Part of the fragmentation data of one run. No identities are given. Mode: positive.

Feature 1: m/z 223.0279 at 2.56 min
56.9652	5
176.9813	5
205.0166	19
223.0277	100

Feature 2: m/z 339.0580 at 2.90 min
124.1617	4
181.0238	100

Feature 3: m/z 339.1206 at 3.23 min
69.1035	3
209.0793	7
249.1066	4
339.1176	100

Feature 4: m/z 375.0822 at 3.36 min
57.0175	4
86.0219	4
98.1214	4
331.0902	25
375.0813	100

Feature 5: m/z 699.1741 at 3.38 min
74.9591	6
136.0130	8
249.0442	16
325.0746	39
336.9029	7
343.0847	48
369.0632	92
370.0662	16
387.0741	100
388.0794	16
444.3800	7
489.5857	8
562.4954	7

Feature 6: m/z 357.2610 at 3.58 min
60.0786	5
81.9434	6
102.0914	13
123.1168	9
140.9612	6
207.0318	6
209.0802	8
325.1141	10
357.2608	100

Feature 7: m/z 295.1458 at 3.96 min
123.0412	5
144.0807	100
145.0844	7
147.1120	4
237.1108	8
277.9746	4

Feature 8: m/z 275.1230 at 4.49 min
69.0010	5
87.1170	6
95.0860	7
105.0695	7
109.0836	5
119.0854	8
143.8550	5
185.0110	5
190.9234	6
201.8199	6
275.1231	100

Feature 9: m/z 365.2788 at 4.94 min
126.0525	100
240.2321	53
262.2143	71
279.7616	26
307.2723	98

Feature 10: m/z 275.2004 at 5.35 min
67.0543	13
70.0657	13
88.0759	22
91.0541	23
105.0702	14
107.0857	18
119.0855	25
131.0852	15
133.1012	20
135.1167	14
144.8887	13
147.1166	36
275.2010	100

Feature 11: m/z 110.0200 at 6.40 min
67.0545	5
72.9373	4
77.9989	8
81.0702	3
87.0041	100
88.0042	6
90.9478	2
96.0093	12
97.0096	4

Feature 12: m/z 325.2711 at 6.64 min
59.9127	6
64.9777	9
71.0460	6
123.0416	12
137.0586	7
290.0820	7
325.2701	100

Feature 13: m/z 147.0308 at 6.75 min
64.9276	4
97.0076	5
119.0856	3
122.0191	5
123.9643	23
124.0149	100
130.0287	2
142.0256	13
147.0307	3

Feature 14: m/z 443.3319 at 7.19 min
50.0200	4
63.9219	4
64.9173	4
95.0853	7
119.8420	5
123.0420	5
135.1176	6
144.9487	6
165.0906	15
241.9340	6
262.0474	5
443.3336	100

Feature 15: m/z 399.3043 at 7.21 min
64.9777	19
81.0703	7
93.0702	6
95.0854	16
123.0409	7
133.0471	7
133.1436	7
171.1383	7
191.1782	9
194.9353	12
197.0056	7
262.9232	16
399.3080	100

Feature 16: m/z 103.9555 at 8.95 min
58.0656	19
62.9295	100

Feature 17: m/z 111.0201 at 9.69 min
55.0548	68
69.0449	100
70.0403	44
83.0484	37
83.0604	87
93.0447	44
93.0699	94
108.8991	45

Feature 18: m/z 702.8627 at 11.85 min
90.9766	50
158.9642	56
194.9063	6
226.9303	8
226.9516	100
236.0063	6
362.9282	15
476.7376	6
509.9085	5
547.2988	6

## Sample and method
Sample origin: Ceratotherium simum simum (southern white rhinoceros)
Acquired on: Q Exactive
Preparation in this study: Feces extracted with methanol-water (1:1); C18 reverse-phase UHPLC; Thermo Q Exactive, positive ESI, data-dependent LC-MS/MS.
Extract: methanol-water (1:1)
Material: feces
Sex: female
Health: healthy
Method: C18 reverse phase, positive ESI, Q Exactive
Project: SD Zoo - Rhino fecal samples 2019
